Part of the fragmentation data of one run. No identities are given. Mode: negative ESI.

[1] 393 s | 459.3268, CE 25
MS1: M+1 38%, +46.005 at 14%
225.1010 / 9
229.0570 / 17
316.0612 / 11
427.1508 / 16
459.3270 / 999

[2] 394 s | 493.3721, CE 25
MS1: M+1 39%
150.0829 / 27
178.7930 / 25
301.2419 / 27
353.3234 / 25
400.9821 / 33
402.1191 / 27
447.2405 / 32
465.2433 / 45
493.3720 / 999

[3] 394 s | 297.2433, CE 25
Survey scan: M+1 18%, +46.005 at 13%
297.1114 / 35
297.2068 / 78
297.2436 / 999
297.2803 / 148

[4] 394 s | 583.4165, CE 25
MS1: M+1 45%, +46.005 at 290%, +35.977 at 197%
130.0324 / 218
146.0814 / 200
168.0593 / 55
217.1192 / 135
259.1133 / 106
277.1229 / 999
296.1622 / 55
301.2293 / 128
323.2951 / 692
368.8510 / 48
382.3139 / 87
393.3474 / 69
406.4131 / 55
523.7405 / 52

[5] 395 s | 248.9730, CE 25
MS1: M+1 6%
112.9846 / 36
154.9725 / 10
248.9729 / 999

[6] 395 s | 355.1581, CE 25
99.9246 / 57
115.9197 / 86
116.9274 / 245
168.0465 / 39
215.7776 / 34
230.8530 / 39
290.8738 / 37
301.2115 / 82
301.2441 / 45
355.1581 / 999

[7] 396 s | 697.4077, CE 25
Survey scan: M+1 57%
85.7851 / 58
95.2601 / 71
112.9846 / 999
166.7065 / 64
227.6605 / 136
301.2184 / 119
600.2413 / 70

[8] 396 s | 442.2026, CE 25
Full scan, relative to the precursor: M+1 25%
99.9247 / 736
115.9195 / 848
116.9275 / 178
144.9226 / 314
301.2296 / 473
397.2042 / 999

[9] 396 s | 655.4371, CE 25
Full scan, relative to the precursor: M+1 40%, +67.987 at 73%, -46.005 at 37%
80.9157 / 130
80.9726 / 188
92.0461 / 138
277.1231 / 999
301.2352 / 132
349.3114 / 272

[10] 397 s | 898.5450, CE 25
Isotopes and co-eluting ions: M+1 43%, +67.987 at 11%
127.1550 / 302
155.8489 / 282
255.2325 / 999
301.2295 / 770
354.8243 / 322
554.5201 / 290
731.9169 / 341

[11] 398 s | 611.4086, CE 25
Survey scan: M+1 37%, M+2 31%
76.4715 / 321
99.4577 / 309
113.8371 / 367
120.5644 / 377
167.6189 / 353
209.6572 / 414
301.2060 / 999
301.2442 / 730
567.9574 / 352

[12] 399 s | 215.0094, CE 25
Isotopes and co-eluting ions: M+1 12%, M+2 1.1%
214.9609 / 6
214.9703 / 6
215.0092 / 999
215.0483 / 5
215.0582 / 8
215.1266 / 8

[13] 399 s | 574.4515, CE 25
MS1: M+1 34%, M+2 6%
301.2108 / 7
574.4512 / 999

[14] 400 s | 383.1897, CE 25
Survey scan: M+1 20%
99.9244 / 77
100.9251 / 79
106.8635 / 53
115.9198 / 73
116.9274 / 150
313.3591 / 46
353.1770 / 53
366.3605 / 54
371.1920 / 58
383.1885 / 999

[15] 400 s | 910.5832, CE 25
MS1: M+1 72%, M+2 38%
82.8730 / 113
112.9849 / 165
115.9194 / 167
277.1232 / 205
283.2637 / 999
301.2362 / 274
341.2132 / 313
402.2825 / 121
508.3409 / 132
514.5297 / 152
700.7048 / 128
850.5594 / 188

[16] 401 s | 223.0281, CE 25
80.8992 / 38
161.8853 / 45
162.8924 / 45
163.0032 / 49
179.1064 / 112
181.1237 / 80
190.8865 / 46
215.9269 / 44
223.0275 / 999

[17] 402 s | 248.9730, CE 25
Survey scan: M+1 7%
112.9846 / 36
154.9730 / 10
248.9729 / 999

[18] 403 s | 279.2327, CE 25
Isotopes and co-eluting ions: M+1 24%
173.0413 / 12
279.2328 / 999

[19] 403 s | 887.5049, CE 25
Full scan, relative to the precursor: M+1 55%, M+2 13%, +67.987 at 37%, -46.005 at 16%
91.0573 / 60
109.1017 / 47
279.2331 / 936
284.1143 / 56
285.2578 / 124
301.2193 / 202
304.2568 / 55
327.2347 / 49
329.2483 / 766
474.2072 / 53
656.6154 / 59
819.5186 / 999
831.5172 / 64

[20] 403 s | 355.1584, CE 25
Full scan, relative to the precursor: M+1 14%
99.9249 / 49
115.9201 / 79
116.9273 / 242
235.7880 / 37
256.0518 / 41
355.1577 / 999

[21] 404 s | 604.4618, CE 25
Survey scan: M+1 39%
112.9846 / 13
147.9785 / 12
301.2032 / 27
336.0795 / 13
392.8531 / 15
472.1071 / 13
543.4318 / 13
604.4619 / 999

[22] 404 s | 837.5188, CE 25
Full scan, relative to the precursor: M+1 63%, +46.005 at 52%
99.0072 / 93
105.0958 / 88
113.0234 / 195
277.2167 / 371
279.2325 / 326
327.2324 / 115
353.0585 / 78
769.4973 / 266
837.5200 / 999

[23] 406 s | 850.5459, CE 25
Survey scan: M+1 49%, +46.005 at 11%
165.1275 / 737
168.0416 / 107
193.1216 / 83
211.1336 / 255
225.1491 / 477
227.1285 / 104
255.2323 / 999
301.2338 / 152
327.2336 / 130
480.3092 / 164
704.4544 / 120
784.2177 / 77
790.5406 / 173
850.5350 / 76

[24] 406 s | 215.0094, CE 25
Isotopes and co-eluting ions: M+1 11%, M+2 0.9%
214.9609 / 6
215.0093 / 999
215.0482 / 5
215.0587 / 9
215.1274 / 8

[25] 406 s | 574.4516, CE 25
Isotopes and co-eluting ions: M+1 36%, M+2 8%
143.6098 / 15
173.0075 / 7
226.5806 / 23
301.2123 / 13
574.4512 / 999

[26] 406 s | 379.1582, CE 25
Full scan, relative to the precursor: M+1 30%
99.9245 / 145
115.9197 / 122
116.9277 / 308
165.1812 / 42
174.9556 / 356
242.9429 / 58
301.2125 / 136
379.1580 / 999

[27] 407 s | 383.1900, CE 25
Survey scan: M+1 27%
85.8830 / 41
99.9245 / 100
116.9276 / 185
195.0270 / 42
290.1756 / 45
350.3401 / 45
383.1895 / 999

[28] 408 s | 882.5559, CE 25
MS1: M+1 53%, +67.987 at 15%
78.9578 / 56
79.9986 / 32
115.0387 / 49
152.9947 / 61
168.0417 / 51
224.0690 / 128
241.0111 / 101
241.1946 / 43
242.0795 / 37
255.2328 / 999
297.2212 / 149
301.2350 / 69
303.2311 / 58
304.2381 / 49
323.2036 / 47
341.2119 / 156
409.2372 / 38
474.6611 / 36
480.3109 / 610
804.5117 / 49

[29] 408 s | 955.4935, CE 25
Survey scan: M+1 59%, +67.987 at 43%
91.0573 / 46
152.9950 / 46
279.2314 / 97
281.2481 / 895
283.2430 / 196
298.7877 / 38
301.2384 / 57
327.2334 / 583
819.5190 / 999
887.5310 / 75

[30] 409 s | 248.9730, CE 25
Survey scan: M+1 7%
112.9846 / 27
154.9729 / 8
248.9729 / 999

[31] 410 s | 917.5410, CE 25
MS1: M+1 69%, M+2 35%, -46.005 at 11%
94.0008 / 175
96.9590 / 491
241.0113 / 650
283.2646 / 527
297.0378 / 330
301.2062 / 593
317.2124 / 562
396.9078 / 197
479.2781 / 295
581.3061 / 428
599.3193 / 221
709.3491 / 225
899.5269 / 801
917.5484 / 999

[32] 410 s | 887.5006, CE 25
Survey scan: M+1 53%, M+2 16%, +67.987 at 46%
75.0075 / 46
85.0284 / 38
91.0567 / 34
99.0076 / 23
113.0234 / 117
152.9949 / 39
175.0240 / 41
229.1961 / 49
279.2328 / 42
281.2121 / 24
281.2486 / 999
283.2425 / 254
301.2340 / 32
327.2328 / 758
329.2494 / 27
559.2931 / 50
577.3052 / 86
819.5192 / 987

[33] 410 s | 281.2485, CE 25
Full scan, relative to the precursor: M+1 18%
281.1418 / 25
281.1762 / 33
281.2158 / 45
281.2482 / 999

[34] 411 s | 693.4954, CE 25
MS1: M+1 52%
85.0049 / 335
209.0804 / 382
227.1538 / 999
260.2647 / 339
279.2336 / 488
290.1208 / 418
301.2285 / 545
621.7388 / 372

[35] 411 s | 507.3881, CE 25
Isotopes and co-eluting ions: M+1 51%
87.6547 / 17
97.1411 / 14
207.3444 / 15
301.2367 / 24
507.3874 / 999

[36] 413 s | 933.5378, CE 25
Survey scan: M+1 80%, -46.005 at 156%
98.0694 / 341
207.1385 / 717
241.0112 / 679
283.2634 / 611
301.2201 / 999
747.4081 / 578
817.4408 / 795
833.4503 / 511

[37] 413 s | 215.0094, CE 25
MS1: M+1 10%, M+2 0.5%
214.9606 / 5
215.0093 / 999
215.0481 / 7
215.0577 / 8
215.1274 / 9

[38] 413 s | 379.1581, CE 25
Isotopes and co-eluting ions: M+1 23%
99.9247 / 207
115.9200 / 112
116.9273 / 266
143.1024 / 47
169.7892 / 38
174.9554 / 253
231.9516 / 49
301.2306 / 158
379.1576 / 999

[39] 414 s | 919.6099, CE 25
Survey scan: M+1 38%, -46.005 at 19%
88.8837 / 75
110.9284 / 79
230.7893 / 94
258.9154 / 88
277.1222 / 999
290.7104 / 83
462.7021 / 72

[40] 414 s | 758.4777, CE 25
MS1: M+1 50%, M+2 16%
77.0601 / 226
168.0332 / 273
251.2004 / 456
253.2171 / 999
281.2258 / 540
295.2267 / 307
301.2330 / 670
325.2196 / 445
327.2344 / 682
343.4016 / 226
456.1416 / 245
758.4811 / 760

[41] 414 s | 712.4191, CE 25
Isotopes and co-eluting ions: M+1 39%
144.8739 / 150
215.1426 / 182
229.9431 / 143
233.0405 / 133
233.1539 / 178
249.1475 / 241
255.2327 / 333
277.1452 / 695
301.2027 / 248
301.2419 / 266
357.2422 / 126
712.4124 / 999

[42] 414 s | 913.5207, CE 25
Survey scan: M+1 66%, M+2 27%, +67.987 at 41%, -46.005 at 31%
110.9266 / 109
148.9002 / 95
303.2336 / 951
331.2644 / 999
774.7255 / 105
845.5357 / 832

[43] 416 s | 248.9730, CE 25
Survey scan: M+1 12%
112.9845 / 25
154.9729 / 6
248.9728 / 999

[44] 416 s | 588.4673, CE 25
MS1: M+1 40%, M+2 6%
147.1140 / 11
216.0437 / 7
301.2222 / 30
303.2326 / 30
386.8806 / 9
528.3105 / 15
588.4672 / 999

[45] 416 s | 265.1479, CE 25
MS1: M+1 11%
96.9587 / 62
265.1476 / 999

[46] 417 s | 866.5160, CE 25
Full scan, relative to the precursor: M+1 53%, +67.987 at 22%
101.0231 / 109
112.9846 / 999
144.8857 / 58
255.2328 / 191
301.2105 / 180
327.2322 / 82
343.2278 / 215
480.3055 / 122
492.7204 / 58
745.6916 / 62
806.5347 / 466

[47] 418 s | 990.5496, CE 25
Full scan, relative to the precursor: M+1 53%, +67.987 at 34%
112.9846 / 999
144.8841 / 63
301.2155 / 223
531.9117 / 63

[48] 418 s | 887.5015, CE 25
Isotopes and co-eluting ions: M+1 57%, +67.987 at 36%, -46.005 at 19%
118.0288 / 54
168.0354 / 79
187.0734 / 61
279.2336 / 73
281.2489 / 734
283.2437 / 208
284.2673 / 88
301.2184 / 166
327.2333 / 591
819.5189 / 999

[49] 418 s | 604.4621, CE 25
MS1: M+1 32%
94.0827 / 37
104.0584 / 32
115.9528 / 36
148.8211 / 38
162.7972 / 37
249.1171 / 35
298.1336 / 42
388.1414 / 37
544.2767 / 39
544.9650 / 41
604.4614 / 999

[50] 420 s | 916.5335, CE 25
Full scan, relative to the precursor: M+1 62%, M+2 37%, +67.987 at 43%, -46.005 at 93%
112.9846 / 999
272.3211 / 41
275.0441 / 38
301.2197 / 37
519.2667 / 40
595.9794 / 44
603.0276 / 53

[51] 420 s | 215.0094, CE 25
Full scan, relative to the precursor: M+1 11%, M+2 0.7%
214.9597 / 8
215.0093 / 999
215.0479 / 6
215.0573 / 5
215.1268 / 8

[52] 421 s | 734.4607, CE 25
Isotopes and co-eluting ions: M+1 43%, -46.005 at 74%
92.0104 / 59
113.9930 / 54
193.1228 / 68
211.1329 / 159
225.1492 / 999
234.0350 / 69
245.9289 / 58
253.2159 / 116
255.2323 / 428
277.2176 / 98
279.2339 / 100
301.2212 / 343
303.2329 / 183
376.3465 / 68
480.3074 / 77
608.4133 / 61
674.4475 / 83
688.4539 / 574

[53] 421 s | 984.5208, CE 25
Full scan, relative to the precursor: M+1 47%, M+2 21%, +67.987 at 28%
112.9845 / 999
174.0434 / 73
301.2019 / 149
301.2407 / 136
346.8342 / 69
384.8494 / 68
409.0901 / 65
509.9947 / 67

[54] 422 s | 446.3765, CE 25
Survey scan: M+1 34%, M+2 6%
212.8277 / 6
231.8745 / 8
301.2193 / 25
392.6744 / 7
446.3765 / 999

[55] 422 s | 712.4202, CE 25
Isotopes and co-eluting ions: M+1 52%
89.1105 / 87
196.0393 / 79
215.1445 / 111
227.0351 / 231
233.1539 / 142
249.1497 / 128
255.2329 / 380
277.1442 / 521
277.2179 / 171
301.2085 / 149
301.2415 / 99
327.7828 / 97
376.4166 / 76
712.4190 / 999

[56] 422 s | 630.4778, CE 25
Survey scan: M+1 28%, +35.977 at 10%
78.6669 / 34
93.1818 / 36
126.2176 / 36
283.5072 / 36
364.2526 / 864
386.8904 / 31
630.4780 / 999

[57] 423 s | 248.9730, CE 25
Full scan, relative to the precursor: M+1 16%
112.9846 / 28
154.9729 / 6
248.9729 / 999

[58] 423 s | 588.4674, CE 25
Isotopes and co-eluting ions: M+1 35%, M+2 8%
147.1122 / 10
303.2321 / 20
528.3091 / 12
588.4672 / 999

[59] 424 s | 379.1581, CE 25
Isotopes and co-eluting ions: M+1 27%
76.9637 / 60
99.9245 / 223
109.0821 / 55
115.9197 / 113
116.9274 / 207
174.9555 / 385
301.2147 / 173
359.8432 / 62
379.1579 / 999

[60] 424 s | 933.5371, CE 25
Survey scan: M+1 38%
78.9577 / 185
96.9682 / 210
131.0296 / 145
167.1069 / 308
207.1379 / 210
223.0023 / 195
241.0110 / 999
283.2638 / 599
297.0399 / 299
315.1630 / 178
419.2585 / 299
581.3121 / 208
707.3847 / 200
747.4094 / 286
777.4193 / 360
793.4156 / 353
797.5250 / 175
817.4499 / 451
833.4462 / 311

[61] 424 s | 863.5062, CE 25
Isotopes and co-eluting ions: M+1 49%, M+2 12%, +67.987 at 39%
168.0497 / 41
259.2441 / 37
279.2330 / 37
281.2485 / 975
281.2767 / 23
301.1953 / 39
301.2315 / 91
303.2327 / 999
795.5181 / 997

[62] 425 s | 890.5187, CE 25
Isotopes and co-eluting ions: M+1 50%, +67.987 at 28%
112.9846 / 999
161.1354 / 36
187.0171 / 40
279.2328 / 98
280.2357 / 81
331.2650 / 118
332.2658 / 81
335.1048 / 45
776.1385 / 39
822.5272 / 203

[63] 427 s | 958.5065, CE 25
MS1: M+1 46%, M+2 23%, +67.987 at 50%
83.9614 / 68
110.9314 / 66
112.9847 / 999
180.9727 / 85
293.7629 / 69

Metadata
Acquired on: Thermo Q Exactive Plus Orbitrap
Preparation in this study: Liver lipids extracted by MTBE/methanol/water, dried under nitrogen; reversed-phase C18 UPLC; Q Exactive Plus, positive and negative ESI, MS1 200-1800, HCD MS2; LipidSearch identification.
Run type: pooled QC
Method: negative mode, reversed phase C18
Run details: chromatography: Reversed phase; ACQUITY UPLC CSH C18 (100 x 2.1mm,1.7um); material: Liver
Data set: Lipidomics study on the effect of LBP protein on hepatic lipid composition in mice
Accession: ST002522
